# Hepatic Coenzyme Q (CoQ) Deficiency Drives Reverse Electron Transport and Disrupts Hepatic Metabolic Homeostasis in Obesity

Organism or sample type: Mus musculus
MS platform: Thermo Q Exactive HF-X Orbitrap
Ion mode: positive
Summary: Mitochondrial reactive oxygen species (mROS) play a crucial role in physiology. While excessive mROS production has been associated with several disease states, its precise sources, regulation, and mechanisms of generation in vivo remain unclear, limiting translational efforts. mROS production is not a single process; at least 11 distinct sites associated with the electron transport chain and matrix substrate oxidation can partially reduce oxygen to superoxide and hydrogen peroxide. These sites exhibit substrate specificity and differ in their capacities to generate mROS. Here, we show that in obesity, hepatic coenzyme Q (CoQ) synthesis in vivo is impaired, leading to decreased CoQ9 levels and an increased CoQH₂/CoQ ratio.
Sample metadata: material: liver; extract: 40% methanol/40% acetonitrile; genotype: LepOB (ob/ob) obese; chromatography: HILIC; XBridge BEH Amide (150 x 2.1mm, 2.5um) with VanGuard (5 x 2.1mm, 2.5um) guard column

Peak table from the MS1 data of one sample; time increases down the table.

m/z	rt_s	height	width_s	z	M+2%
238.915	389	2.9e4	20	-	-
299.970	389	2.7e4	19	-	-
182.037	389	2.3e4	10	-	-
137.984	389	2.3e4	31	-	-
147.012	389	2.2e4	20	-	-
98.985	389	2.1e4	6	-	-
130.933	389	1.9e4	23	-	-
244.932	391	1.3e5	28	-	-
296.957	391	8.6e4	18	-	-
179.995	391	5.8e4	24	-	-
102.969	391	3.4e4	14	-	-
173.021	391	3.3e4	6	-	-
334.865	391	3.2e4	27	-	-
176.983	391	2.8e4	23	-	-
203.139	391	2.6e4	5	-	-
146.948	391	2.5e4	14	-	-
147.992	391	1.7e4	22	-	-
187.945	391	1.7e4	15	-	-
326.878	391	1.5e4	24	-	-
204.940	392	1.3e5	29	-	-
310.904	392	9.3e4	29	-	-
144.950	392	5.3e4	14	-	-
255.981	392	5.2e4	19	-	-
240.181	392	4.6e4	20	-	-
214.954	392	4.5e4	15	-	-
362.929	392	4.3e4	20	-	-
280.926	392	2.9e4	17	-	-
440.830	392	2.1e4	21	-	-
183.033	392	1.7e4	18	-	-
144.102	393	1.2e5	8	-	-
162.929	393	7.3e4	26	-	-
274.975	393	3.5e4	19	-	-
213.970	393	3.3e4	16	-	-
402.922	393	2.7e4	22	-	-
178.961	393	2.6e4	18	-	-
168.150	393	2.1e4	27	-	-
177.981	393	1.8e4	13	-	-
260.906	393	1.7e4	22	-	-
125.026	393	1.7e4	24	-	-
138.968	394	1.9e5	29	1	-
